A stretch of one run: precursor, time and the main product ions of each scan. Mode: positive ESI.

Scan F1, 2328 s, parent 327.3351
strong (>30%): 250.922
medium (5-30%): 174.918 267.043 281.245 309.135
weak (<5%): 164.199 197.154 239.207 255.207 291.176 299.282 310.237

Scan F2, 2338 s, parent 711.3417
strong (>30%): 264.268
medium (5-30%): 211.051 252.269 265.272 267.114 282.278
weak (<5%): 285.122 711.336

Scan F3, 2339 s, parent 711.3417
strong (>30%): 264.185 267.099 530.590 531.631
medium (5-30%): 211.142 265.226 532.689 533.693 548.587 549.545 590.681 612.691 613.681 633.989 641.413 655.344 666.270 693.180

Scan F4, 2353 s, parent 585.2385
strong (>30%): 568.030
medium (5-30%): 211.099 339.951 566.514
weak (<5%): 521.352 522.506 527.318

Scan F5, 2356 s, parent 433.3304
strong (>30%): 98.984 210.950
medium (5-30%): 208.069 208.953 320.918 350.241 416.289 433.324
weak (<5%): 212.947 322.916

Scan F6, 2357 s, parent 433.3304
strong (>30%): 320.844 322.878
medium (5-30%): 208.965 210.967 318.937 350.220 415.494 416.358
weak (<5%): 208.003 293.257 307.257 321.849 377.268

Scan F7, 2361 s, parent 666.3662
strong (>30%): 433.152 509.184 621.309
medium (5-30%): 215.142 223.051 271.205 279.114 335.176 377.091 453.121 565.245
weak (<5%): 147.116 159.080 244.998 297.124 397.057

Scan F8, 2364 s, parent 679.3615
strong (>30%): 239.068 288.988 422.280 483.330 497.371 509.286 520.359 571.204 593.977 599.457 615.980 618.730 623.445 634.243 635.176 660.659 661.435 662.805

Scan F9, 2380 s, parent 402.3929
strong (>30%): 118.041 135.039 283.262 384.332
medium (5-30%): 128.953 205.183 261.288 261.736 267.783 267.927 298.981 329.902 330.246 347.143 347.993 366.321

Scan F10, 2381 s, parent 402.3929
strong (>30%): 118.030 175.125 200.808 283.290 321.267 356.685 384.412 385.195
medium (5-30%): 174.096 177.178 227.226 238.920 250.019 270.146 286.188 317.002 339.048 366.444

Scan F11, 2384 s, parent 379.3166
strong (>30%): 157.016 191.017 213.264 267.188 269.123 287.250 317.306 323.190 335.282 343.281
medium (5-30%): 210.931 235.293 291.268 320.178

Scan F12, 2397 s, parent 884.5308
strong (>30%): 699.554
medium (5-30%): 624.637 697.490 698.636 786.572 797.585
weak (<5%): 700.286

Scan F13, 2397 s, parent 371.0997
strong (>30%): 285.009 286.009 340.328 356.069
medium (5-30%): 116.967 133.064 195.036 196.039 267.998 283.262 300.061 339.326 341.332
weak (<5%): 95.085 106.086 117.970 149.045 282.052

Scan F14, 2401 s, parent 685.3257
strong (>30%): 429.041 430.037
medium (5-30%): 340.969 342.021 355.102 356.032 372.143 565.681 600.272 641.187 667.546 673.546
weak (<5%): 206.849 499.476 541.328 627.454 648.822 668.344

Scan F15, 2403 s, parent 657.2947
strong (>30%): 292.057 454.289 622.248 639.460 640.333
medium (5-30%): 186.052 204.095 253.290 274.132 309.739 366.151 537.614 555.516 595.254 596.467 611.196 638.450 643.734

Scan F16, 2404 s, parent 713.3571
strong (>30%): 488.464 517.557 614.528 615.672 650.250 654.771 694.720 695.601
medium (5-30%): 271.139 300.213 522.515 527.510 553.262 597.783 627.445 628.055 653.630 696.419

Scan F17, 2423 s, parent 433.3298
strong (>30%): 127.062 141.159 275.105 289.155 293.199 307.128 320.954 322.913
medium (5-30%): 149.007 209.070 318.985 350.305 415.378 416.350
weak (<5%): 208.137 210.968 287.847 321.974

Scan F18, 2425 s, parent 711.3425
strong (>30%): 264.254 455.328 530.652 591.582 612.638 613.655 624.423 625.820 647.776 666.257 693.529
medium (5-30%): 263.275 309.134 531.728 633.115 665.548 690.818 692.631

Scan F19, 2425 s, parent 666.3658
strong (>30%): 509.184 621.309
medium (5-30%): 271.205 279.114 335.176 433.153 453.121 565.246
weak (<5%): 215.142 223.051 227.200 228.204

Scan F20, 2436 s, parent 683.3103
strong (>30%): 666.214
medium (5-30%): 502.675 585.602 664.627
weak (<5%): 291.306 309.333 399.161 483.290 505.259 563.642 598.240 624.801 625.493

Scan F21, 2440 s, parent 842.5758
strong (>30%): 670.558 824.594
medium (5-30%): 208.016 506.676 514.555 657.592 662.492 732.223 744.563 757.664 783.062 783.771 784.645 799.350 804.103 806.666 825.698 826.334

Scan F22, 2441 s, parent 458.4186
strong (>30%): 174.074 325.290 458.414
medium (5-30%): 375.266 376.210 440.388 441.289 442.283
weak (<5%): 156.109 205.937 326.269 374.209

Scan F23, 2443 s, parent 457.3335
strong (>30%): 374.285 440.312
medium (5-30%): 170.113 206.009 325.281 441.313
weak (<5%): 174.090 375.347

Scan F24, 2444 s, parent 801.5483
strong (>30%): 184.081 219.034 741.365 783.549 784.585
medium (5-30%): 392.277 523.453 534.889 578.898 583.479 660.637 675.319 683.643 691.428 707.803 715.796 716.928 742.766

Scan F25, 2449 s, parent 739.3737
strong (>30%): 375.302 376.256 597.559 598.594 619.725 640.692 641.693 654.091 694.224 720.589 721.631
medium (5-30%): 517.479 605.052 633.622 651.789 652.699 680.846 695.015

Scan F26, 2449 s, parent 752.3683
strong (>30%): 184.073
medium (5-30%): 357.272 389.303
weak (<5%): 106.866 202.144 358.279 360.939 456.715 535.031 584.617 654.553 679.142 747.980

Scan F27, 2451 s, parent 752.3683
strong (>30%): 610.499 653.606 654.522 666.988 692.322 733.616
medium (5-30%): 184.133 358.169 361.244 364.442 392.222 395.372 693.290 707.416 708.577 723.009 734.531 735.625

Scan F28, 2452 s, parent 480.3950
strong (>30%): 174.148 480.401
medium (5-30%): 156.138 175.152 196.130
weak (<5%): 98.096 128.953

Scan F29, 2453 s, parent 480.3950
strong (>30%): 435.328
medium (5-30%): 434.389
weak (<5%): 462.435

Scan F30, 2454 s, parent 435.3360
strong (>30%): 320.848 322.885 324.890
medium (5-30%): 127.126 141.037 141.984 171.120 210.850 212.936 275.049 276.142 277.110 290.130 291.138 309.215 323.917 417.406 418.304

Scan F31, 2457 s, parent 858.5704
strong (>30%): 207.997 673.515
medium (5-30%): 120.966 651.534 771.488
weak (<5%): 110.021 509.203

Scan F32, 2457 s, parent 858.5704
strong (>30%): 673.511 771.566
medium (5-30%): 207.981 651.494 760.579 840.646
weak (<5%): 674.578 691.518

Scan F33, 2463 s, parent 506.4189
strong (>30%): 461.351 488.347 489.482
medium (5-30%): 155.093 293.266 307.260 349.264 350.678 360.349 382.205 406.373 421.408 425.161 443.086 446.262 470.149 490.274 497.911

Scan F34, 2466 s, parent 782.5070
strong (>30%): 219.174 260.164 346.175
medium (5-30%): 184.073 303.169

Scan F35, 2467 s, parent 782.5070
strong (>30%): 260.094 346.141 564.312
medium (5-30%): 303.059 723.498
weak (<5%): 219.007

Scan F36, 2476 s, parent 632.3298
strong (>30%): 163.097 249.012 447.203 546.985 562.080 571.357 576.301 614.359 615.783
medium (5-30%): 189.848 238.968 349.134 367.270 406.293 573.600 588.707 589.368 613.536

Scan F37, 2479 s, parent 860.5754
strong (>30%): 675.566 773.573
medium (5-30%): 208.042 503.276 509.293 510.207 653.676 673.693 719.633 762.491 801.553 817.457 842.588 843.452
weak (<5%): 504.245 554.554 674.607 815.997

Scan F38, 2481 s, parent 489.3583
strong (>30%): 350.295 471.362 472.328 489.355
medium (5-30%): 208.003 388.269 406.273 473.324
weak (<5%): 205.984 351.408 407.281

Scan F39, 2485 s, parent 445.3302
strong (>30%): 362.261 428.325 429.120
medium (5-30%): 139.104 170.101 206.053 306.933 427.369
weak (<5%): 207.048 289.149 399.821

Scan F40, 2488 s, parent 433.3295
strong (>30%): 127.063 141.035 275.065 289.096
medium (5-30%): 85.097 99.112 148.988 293.111 307.210 320.925 322.918 416.340
weak (<5%): 211.007 415.296

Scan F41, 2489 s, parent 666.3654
strong (>30%): 509.184 621.309
medium (5-30%): 271.205 279.114 335.175 433.153 453.121 565.245
weak (<5%): 223.051

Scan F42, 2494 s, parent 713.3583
strong (>30%): 650.319
medium (5-30%): 649.284 668.569 694.871 695.861 696.575
weak (<5%): 628.221

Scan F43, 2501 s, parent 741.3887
strong (>30%): 678.354 681.522 723.504
medium (5-30%): 437.304 485.231 534.536 599.618 600.573 605.565 643.648 657.279 682.603 697.334 724.535
weak (<5%): 459.319 463.173 653.462 676.894

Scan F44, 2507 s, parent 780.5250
strong (>30%): 639.536 719.506 762.475
medium (5-30%): 186.148 411.256 597.403 649.162 657.441 658.977 681.324 682.609 695.271 721.582 723.320 734.441 737.550 763.547 771.990

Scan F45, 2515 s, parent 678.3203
strong (>30%): 321.302 339.952
medium (5-30%): 303.345 468.157 482.187 496.169 510.091 524.233 538.225 552.240 566.270 580.276 594.245 608.333 622.285 661.510

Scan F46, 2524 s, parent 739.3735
strong (>30%): 680.532 694.339 721.584
medium (5-30%): 472.395 477.396 498.403 535.431 598.599 619.767 623.898 641.648 650.358 654.167 657.125 677.515 693.214 707.718 720.397

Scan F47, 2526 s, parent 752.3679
strong (>30%): 184.073
medium (5-30%): 95.908 127.852 144.096 146.112 243.109 283.784 322.365 361.275 413.949 595.970 603.856 692.951

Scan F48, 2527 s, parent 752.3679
strong (>30%): 653.021 653.713 654.584 667.068 733.967
medium (5-30%): 184.044 360.312 444.255 493.449 497.491 601.290 609.507 610.694 619.553 631.580 685.045 710.453 724.869

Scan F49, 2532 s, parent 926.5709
strong (>30%): 839.456
medium (5-30%): 286.990 509.202 510.206 511.218
weak (<5%): 666.511 840.460

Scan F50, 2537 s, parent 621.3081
strong (>30%): 415.156 565.244
medium (5-30%): 224.979 239.003 295.080 337.213 433.147 509.182
weak (<5%): 161.076 172.882 229.072 241.116 271.202 281.020 335.293 351.187

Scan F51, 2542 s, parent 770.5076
strong (>30%): 334.175 552.341 770.508
medium (5-30%): 219.173

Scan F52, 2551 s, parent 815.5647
strong (>30%): 465.248 466.290 630.661 674.614 691.557 728.156 757.379 772.693 797.751
medium (5-30%): 485.493 513.301 531.242 561.264 717.697 725.976 755.674 803.080 807.076

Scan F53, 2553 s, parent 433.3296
strong (>30%): 127.037 141.048 275.058 289.130 320.936 322.892
medium (5-30%): 85.053 148.969 208.993 210.965 293.117 307.214 318.958 321.940 350.309 416.452
weak (<5%): 99.073 288.274

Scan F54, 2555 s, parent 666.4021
strong (>30%): 509.184 621.309
medium (5-30%): 227.200 271.205 279.113 335.176 433.151 453.121 565.247
weak (<5%): 223.051 281.282

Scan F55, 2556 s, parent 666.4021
strong (>30%): 621.318
medium (5-30%): 309.307

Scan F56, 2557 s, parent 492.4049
strong (>30%): 448.357
medium (5-30%): 447.455 475.385

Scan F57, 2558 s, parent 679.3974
strong (>30%): 595.308 622.471
medium (5-30%): 311.204 342.061 495.421 512.249 525.568 533.955 538.103 557.158 582.638 590.179 621.152 627.637 635.433 661.627 662.497 663.322

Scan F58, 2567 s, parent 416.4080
strong (>30%): 186.171 217.190 235.876 250.295 330.170 332.191 335.181 356.068 361.228 370.235 375.191 398.413
medium (5-30%): 328.186 330.846 340.299 371.215

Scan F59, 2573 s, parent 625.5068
strong (>30%): 313.134 314.185 315.229 625.499
medium (5-30%): 131.006 161.028 170.117 181.110 222.154 227.065 239.167 254.095 293.217 295.267 319.215 367.167 368.283 369.275

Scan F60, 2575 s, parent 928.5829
strong (>30%): 286.929 623.555
medium (5-30%): 287.954 663.530 664.630
weak (<5%): 883.591

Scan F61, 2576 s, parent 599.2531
strong (>30%): 535.541 543.243 581.617 582.274
medium (5-30%): 201.144 269.196 313.354 314.337 454.349 463.382 468.446 469.259 501.442 508.702 515.261 562.889 569.509 580.276

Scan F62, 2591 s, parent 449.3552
strong (>30%): 141.125 142.086 290.165 291.207 308.174 309.222 431.374
medium (5-30%): 85.086 99.134 143.016 149.039 150.984 165.216 289.254 307.150 377.409 413.407 432.367

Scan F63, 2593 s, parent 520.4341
strong (>30%): 502.392 503.309
medium (5-30%): 264.260 277.152 390.352 419.370 447.398 457.212 460.353 474.316 475.330 504.370
weak (<5%): 416.156 439.072 443.293 454.426 462.283 478.928

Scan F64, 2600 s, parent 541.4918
strong (>30%): 496.456 523.300 524.441
medium (5-30%): 180.923 201.121 223.170 305.296 409.255 438.337 450.426 460.195 478.397 481.298 495.365 499.788 506.347 525.188 532.771

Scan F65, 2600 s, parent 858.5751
strong (>30%): 207.997 673.514
medium (5-30%): 120.966 184.073 651.531 771.478
weak (<5%): 91.054 95.085 105.070 107.086 110.021 119.085 131.085 283.016 487.223

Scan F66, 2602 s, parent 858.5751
strong (>30%): 673.565 771.515
medium (5-30%): 208.002 651.506 760.578

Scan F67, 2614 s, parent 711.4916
strong (>30%): 262.274 263.275 530.562 531.543
medium (5-30%): 264.227 311.231 425.656 467.108 505.363 518.520 528.641 529.580 532.542 547.623 548.595 549.622 651.462 653.610

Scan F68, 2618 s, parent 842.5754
strong (>30%): 485.188 622.445 657.554 662.483 757.677 824.773
medium (5-30%): 217.945 486.426 509.504 510.246 514.477 524.514 641.618 744.618 755.591 782.676 783.514 825.749

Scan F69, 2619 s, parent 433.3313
strong (>30%): 98.984 208.070 350.241 416.289
medium (5-30%): 149.023 170.096 208.953 210.950 226.253 292.299 349.248
weak (<5%): 207.076 320.918 322.916

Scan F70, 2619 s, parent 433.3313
strong (>30%): 320.897 350.261 416.296
medium (5-30%): 170.131 208.026 322.893
weak (<5%): 226.214 292.266 318.978

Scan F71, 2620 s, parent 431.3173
strong (>30%): 348.220 414.310
medium (5-30%): 170.060 206.049 292.273 318.918 320.910
weak (<5%): 226.237

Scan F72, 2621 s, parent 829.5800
strong (>30%): 219.135
medium (5-30%): 184.004 550.302 553.505 613.589 644.426 731.625 746.907 749.635 770.572 783.645 786.317 806.746 811.537
weak (<5%): 510.299 623.390 742.549 794.109

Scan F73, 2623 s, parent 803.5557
strong (>30%): 219.159 220.091 786.516
medium (5-30%): 203.042 221.147 729.593 730.514 760.548 784.647 785.618
weak (<5%): 183.963 562.129 618.570 662.545 680.577

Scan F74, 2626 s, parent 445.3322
strong (>30%): 362.269 428.311
medium (5-30%): 206.079 240.213 306.285 429.145
weak (<5%): 231.983 342.126

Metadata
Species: Mus musculus
MS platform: LTQ Orbitrap Velos
Extract: MPLEx chloroform/methanol, lipid phase
Treatment: mock (PBS)
Method: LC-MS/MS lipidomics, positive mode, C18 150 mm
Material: brain cortex
Strain: C57BL/6J
Time: 4 days
Data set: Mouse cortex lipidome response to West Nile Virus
